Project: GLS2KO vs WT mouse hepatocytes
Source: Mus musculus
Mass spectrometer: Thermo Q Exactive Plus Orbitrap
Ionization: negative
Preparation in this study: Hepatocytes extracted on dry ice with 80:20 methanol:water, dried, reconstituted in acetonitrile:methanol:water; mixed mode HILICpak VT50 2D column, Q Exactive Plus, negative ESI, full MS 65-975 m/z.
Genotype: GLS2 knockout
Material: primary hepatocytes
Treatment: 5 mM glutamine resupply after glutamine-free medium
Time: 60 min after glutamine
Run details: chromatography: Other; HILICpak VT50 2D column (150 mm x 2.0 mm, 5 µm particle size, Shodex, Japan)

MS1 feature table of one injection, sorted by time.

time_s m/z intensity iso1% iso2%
44 127.0516 2.3e5 - -
47 72.9932 8.8e4 - -
47 126.8847 8.8e4 - -
47 126.9246 7.6e4 - -
47 126.5567 4.3e4 - -
50 126.9257 8.6e4 - -
50 127.6018 6.6e4 - -
50 126.2142 6.4e4 - -
51 76.0122 7.8e4 - -
51 126.8859 6.5e4 - -
51 298.8079 5.7e4 - -
52 126.8851 8.4e4 - -
52 126.8583 5.8e4 - -
54 69.0096 7.0e4 - -
55 126.9252 1.0e5 - -
55 126.8592 4.1e4 - -
57 126.7595 2.5e5 - -
59 126.7605 7.9e4 - -
59 69.0096 6.9e4 - -
60 72.9932 8.5e4 - -
60 75.0751 4.1e4 - -
61 126.8853 6.0e4 - -
61 126.9511 4.2e4 - -
66 127.0524 7.8e4 - -
68 99.0497 5.0e4 - -
68 98.8486 5.0e4 - -
70 69.0096 9.0e4 - -
70 72.9932 1.1e5 - -
70 85.0045 9.9e4 - -
70 211.8831 5.4e4 - -
70 143.0828 3.9e4 - -
70 116.0720 3.9e4 - -
77 126.8849 8.5e4 - -
77 126.9250 7.0e4 - -
77 126.2133 4.8e4 - -
77 127.6024 6.5e4 - -
77 126.2138 6.4e4 - -
78 72.9932 7.0e4 - -
82 126.9254 1.4e5 - -
83 242.0651 9.8e4 - -
83 126.9516 9.6e4 - -
84 126.8858 1.3e5 - -
84 239.0601 6.0e4 - -
85 126.8582 9.0e4 - -
85 99.0497 6.6e4 - -
85 802.5664 4.7e4 46 9
85 126.8853 1.3e5 - -
86 126.5567 8.3e4 - -
87 126.7602 1.3e5 - -
87 98.8487 7.1e4 - -
88 215.8381 1.5e5 - -
88 190.8851 5.6e4 - -
89 69.0096 8.0e4 - -
90 217.8363 6.4e4 - -
90 127.2544 4.7e4 - -
91 119.0353 1.0e5 - -
91 568.3644 9.0e4 - -
91 165.0196 8.0e4 - -
91 612.3350 4.5e4 - -
91 131.0352 4.1e4 - -
92 160.0619 3.0e5 - -
92 144.0668 2.1e5 9 -
92 83.0253 1.6e5 - -
92 564.3334 1.3e5 - -
92 360.7157 1.0e5 - -
92 362.7153 9.7e4 - -
92 187.1092 8.5e4 - -
92 229.1199 7.9e4 - -
92 96.9603 7.8e4 - -
92 158.0825 7.2e4 - -
92 186.0776 6.6e4 - -
92 100.9611 6.6e4 - -
92 242.9903 6.3e4 - -
92 188.0933 6.3e4 - -
92 228.9945 6.1e4 - -
92 145.0509 4.7e4 - -
92 566.3491 4.0e4 - -
93 210.8668 1.4e5 - -
93 142.9964 9.8e4 - -
94 296.8829 2.6e5 - -
94 516.8195 1.9e5 - -
94 212.9214 1.8e5 - -
94 584.8078 1.7e5 - -
94 448.8324 1.3e5 - -
94 366.8691 8.1e4 - -
94 600.7819 7.2e4 - -
94 434.8564 6.5e4 - -
94 668.7701 6.3e4 - -
94 380.8452 6.3e4 - -
94 736.7603 6.1e4 - -
94 804.7485 5.5e4 - -
94 518.8167 4.8e4 - -
95 568.8343 2.6e5 - -
95 112.8629 2.0e5 - -
95 652.7970 1.2e5 - -
95 720.7856 8.0e4 - -
95 502.8440 6.8e4 - -
95 788.7749 6.7e4 - -
95 570.8318 5.4e4 - -
95 856.7633 5.3e4 - -
95 638.8207 3.9e4 - -
96 688.8383 2.6e5 16 13
96 636.8235 2.2e5 - -
96 756.8272 2.1e5 14 9
96 704.8123 1.9e5 13 22
96 772.8013 1.5e5 - -
96 840.7902 1.0e5 - -
96 908.7758 7.0e4 - -
96 112.9465 6.5e4 - -
96 790.8209 4.7e4 - -
96 764.8149 4.1e4 - -
97 824.8137 1.2e5 22 11
97 538.8819 6.8e4 - -
97 850.8231 5.6e4 36 -
100 469.9014 1.1e5 - -
100 470.8955 8.8e4 7 -
100 892.8021 7.4e4 - -
100 816.8267 5.0e4 - -
100 910.8207 5.0e4 - -
101 792.8659 2.7e5 14 -
101 808.8399 2.6e5 21 7
101 860.8548 1.6e5 - -
101 732.8645 1.4e5 16 -
101 876.8285 1.4e5 24 10
101 766.8602 1.3e5 14 -
101 800.8534 1.2e5 25 -
101 698.8710 1.0e5 21 -
101 758.8732 1.0e5 - -
101 834.8461 9.7e4 26 -
101 690.8844 8.9e4 - -
101 774.8467 7.7e4 29 -
101 868.8424 7.5e4 29 -
101 842.8357 7.2e4 30 -
101 826.8595 7.1e4 - -
101 249.3623 6.8e4 - -
101 944.8175 6.4e4 33 -
101 248.5589 6.3e4 - -
101 706.8580 6.2e4 - -
101 902.8349 4.8e4 34 -
101 801.3549 4.5e4 67 -
101 664.8756 4.4e4 - -
101 317.5253 4.4e4 - -
101 936.8274 4.2e4 - -
101 316.3715 4.0e4 - -
101 181.2221 3.9e4 - -
102 112.8639 1.4e5 - -
103 182.9777 6.6e4 - -
103 113.5715 5.8e4 - -
103 112.4047 5.6e4 - -
104 112.9470 6.1e4 - -
105 113.0253 5.3e4 - -
106 112.9688 7.1e4 - -
106 84.9909 6.6e4 - -
107 928.8404 7.1e4 19 -
107 725.8803 5.5e4 - -
107 113.0246 5.1e4 - -
109 112.9689 1.0e5 - -
109 113.0033 8.4e4 - -
112 112.8634 2.1e5 - -
112 112.9702 4.5e4 - -
112 113.0029 7.4e4 - -
112 69.0096 7.0e4 - -
113 112.9690 7.9e4 - -
113 112.0519 5.2e4 - -
114 113.0024 6.2e4 - -
117 112.8637 1.6e5 - -
119 892.8017 3.9e4 - -
120 112.8635 1.8e5 - -
120 113.1091 1.5e5 - -
120 126.7597 5.5e4 - -
120 127.0520 4.4e4 - -
120 113.0028 4.2e4 - -
120 102.9571 4.4e4 - -
122 552.8584 1.6e5 8 -
122 620.8493 1.3e5 12 -
123 484.8716 1.5e5 9 14
123 416.8845 1.1e5 8 14
123 688.8381 1.1e5 - -
123 756.8269 9.0e4 - -
123 824.8130 6.5e4 25 16
123 280.9089 4.9e4 - -
123 534.8302 4.9e4 4 -
126 262.8803 1.5e5 - -
126 348.8968 9.8e4 - -
126 398.8561 8.9e4 6 -
126 330.8682 8.3e4 - -
126 210.8669 4.2e4 - -
127 112.8629 1.5e5 - -
127 466.8433 6.1e4 - -
128 100.9463 1.2e5 - -
128 327.9074 4.6e4 - -
128 292.7738 4.1e4 - -
129 316.7400 1.0e5 - -
129 355.9390 9.3e4 - -
129 318.7382 5.1e4 - -
129 112.8635 1.7e5 - -
129 113.1090 1.6e5 - -
129 485.2836 1.4e5 34 -
129 126.7598 8.6e4 - -
129 127.0518 8.5e4 - -
129 187.1093 5.4e4 - -
130 228.9946 6.2e4 - -
131 250.1453 6.4e4 20 -
137 69.0096 5.2e4 - -
139 112.9688 6.2e4 - -
139 112.8640 5.6e4 - -
140 127.0512 1.2e5 - -
140 114.9364 1.0e5 - -
140 327.2339 8.6e4 23 -
141 121.0297 6.9e4 11 -
142 112.9692 6.5e4 - -
142 101.0247 4.6e4 - -
143 112.9686 4.4e4 - -
144 69.0096 6.9e4 - -
144 113.0025 6.1e4 - -
146 100.9463 2.5e5 - -
146 102.0563 6.3e4 - -
151 114.9900 2.5e5 - -
151 371.9339 2.4e5 - -
151 341.9232 8.2e4 - -
153 112.8632 2.5e5 - -
153 127.0512 1.2e5 - -
153 126.7591 1.1e5 - -
154 127.0523 4.3e4 - -
154 101.0246 6.3e4 - -
155 102.0563 6.3e4 - -
155 113.0250 4.4e4 - -
159 113.5711 4.0e4 - -
161 112.8630 2.6e5 - -
161 69.0096 7.2e4 - -
161 83.0253 4.9e4 - -
163 91.0039 2.4e5 - -
163 360.7157 1.3e5 - -
163 362.7154 1.3e5 - -
163 85.0045 6.1e4 - -
163 112.9467 4.8e4 - -
165 112.8627 1.1e5 - -
165 112.8638 1.1e5 - -
169 112.9689 9.4e4 - -
169 113.0027 7.7e4 - -
169 113.5715 4.3e4 - -
169 112.4051 4.1e4 - -
170 100.9463 1.0e5 - -
170 113.0252 4.6e4 - -
171 85.0045 6.3e4 - -
174 112.8631 2.2e5 - -
174 114.9364 1.0e5 - -
175 113.0026 5.1e4 - -
175 112.9691 5.0e4 - -
179 113.1086 2.6e5 - -
179 112.9689 5.0e4 - -
179 102.0563 5.2e4 - -
180 113.1082 2.6e5 - -
180 91.0039 2.0e5 - -
180 112.9467 4.3e4 - -
181 69.0096 6.2e4 - -
186 113.0250 4.3e4 - -
188 69.0096 5.4e4 - -
188 97.3858 5.0e4 - -
189 127.0512 9.1e4 - -
190 113.1085 2.7e5 - -
192 85.0045 5.4e4 - -
194 113.1094 6.9e4 10 -
194 126.7592 1.1e5 - -
194 112.9465 4.6e4 37 -
195 101.0246 6.1e4 - -
195 138.0199 5.5e4 - -
197 112.9686 4.8e4 - -
198 725.8804 7.1e4 - -
198 793.3679 4.3e4 147 -
200 113.0028 7.4e4 - -
200 112.9690 7.8e4 - -
200 69.0096 6.1e4 - -
200 112.4051 3.9e4 - -
201 860.8547 2.8e5 17 -
201 758.8731 1.7e5 14 -
201 826.8593 1.6e5 18 -
201 589.9031 1.1e5 37 2
201 894.8479 8.4e4 - -
201 657.8917 7.0e4 40 -
201 113.0020 5.7e4 - -
201 725.3794 5.5e4 - -
201 759.3749 5.5e4 - -
202 112.8630 2.9e5 - -
202 928.8405 1.5e5 - -
202 690.8842 1.3e5 20 -
202 861.3568 4.1e4 117 -
204 113.0025 5.0e4 - -
204 113.5711 4.3e4 - -
205 113.1085 2.8e5 - -
205 113.0023 6.1e4 - -
205 112.4048 4.3e4 - -
207 113.1094 4.8e4 - -
208 112.9696 4.7e4 - -
208 113.0034 4.6e4 - -
209 113.0028 5.2e4 - -
209 113.0250 4.3e4 - -
210 113.1085 2.9e5 - -
211 112.8640 6.6e4 - -
212 69.0096 6.0e4 - -
212 827.3609 4.5e4 18 -
213 112.9469 3.9e4 - -
215 85.0045 5.9e4 - -
215 244.1381 5.4e4 15 -
215 113.0253 4.3e4 - -
216 98.9493 2.8e5 - -
216 100.9463 9.3e4 - -
216 113.1094 6.0e4 - -
217 112.8630 2.3e5 3 -
218 69.0095 5.0e4 - -
219 127.0510 9.3e4 - -
222 114.9364 1.3e5 - -
222 217.8363 6.4e4 - -
223 113.5709 3.9e4 - -
227 112.9687 4.3e4 - -
229 112.9690 5.7e4 - -
229 113.0032 4.1e4 - -
229 69.0096 6.9e4 - -
230 113.1093 7.0e4 - -
230 113.0026 6.2e4 - -
231 114.9364 1.6e5 - -
231 116.9346 5.9e4 - -
231 102.0563 5.7e4 - -
233 113.0030 4.8e4 - -
235 102.0562 6.5e4 5 -
235 113.0023 5.0e4 - -
239 215.8381 1.8e5 - -
239 116.9346 8.0e4 - -
239 69.0096 7.8e4 - -
239 112.0519 5.4e4 - -
239 112.9692 4.5e4 - -
239 113.0027 3.9e4 - -
240 127.0510 1.9e5 - -
241 112.8630 2.8e5 - -
241 126.7590 1.6e5 - -
241 91.0039 2.3e5 - -
241 112.0520 4.2e4 - -
243 112.8637 1.0e5 - -
243 113.1093 9.2e4 - -
243 126.7598 7.6e4 - -
243 127.0520 7.0e4 - -
247 101.0246 8.4e4 - -
247 69.0096 7.4e4 - -
247 83.0253 4.7e4 - -
248 103.0403 2.4e5 - -
250 69.0095 7.6e4 - -
251 114.9364 1.6e5 - -
256 126.7601 5.5e4 - -
256 112.8639 4.8e4 - -
258 127.0511 2.0e5 - -
258 112.8630 1.9e5 - -
258 126.7590 1.9e5 - -
258 126.9249 5.4e4 - -
259 101.0246 6.7e4 - -
259 113.0025 4.2e4 - -
260 126.8849 4.6e4 - -
261 126.9249 5.2e4 - -
262 174.0775 2.3e5 - -
262 182.9889 1.9e5 - -
262 102.0562 9.8e4 - -
262 116.9347 6.9e4 - -
262 69.0096 6.4e4 - -
262 126.8852 5.5e4 - -
267 126.9252 5.5e4 - -
268 401.9269 8.8e4 8 -
268 605.8902 4.1e4 - -
269 146.9662 1.7e5 - -
269 333.9391 1.5e5 6 2
269 265.9511 9.7e4 - -
269 469.9144 7.0e4 12 -
269 197.9636 6.5e4 - -
269 537.9014 5.5e4 - -
270 215.8380 1.4e5 - -
271 127.0515 2.3e5 - -
271 182.9889 1.6e5 - -
272 341.9232 1.5e5 5 -
272 113.1086 1.3e5 - -
272 112.8629 9.3e4 - -
272 126.7600 7.8e4 - -
272 83.0253 7.7e4 3 -
277 83.0253 6.3e4 - -
280 127.0513 2.0e5 - -
280 101.0246 9.4e4 - -
282 182.9890 2.4e5 4 -
284 248.8436 6.7e4 - -
285 134.0476 1.9e5 - -
285 126.5567 4.2e4 - -
286 112.0519 6.0e4 - -
287 91.0039 2.5e5 - -
287 134.0473 2.3e5 5 -
287 102.0562 1.7e5 - -
287 157.0370 1.1e5 4 -
287 83.0253 8.4e4 - -
287 69.0096 7.8e4 - -
287 126.2135 4.8e4 - -
288 261.9599 6.4e4 8 -
288 113.1091 4.1e4 - -
290 127.0517 1.9e5 - -
291 126.9250 8.5e4 - -
292 127.6019 3.9e4 - -
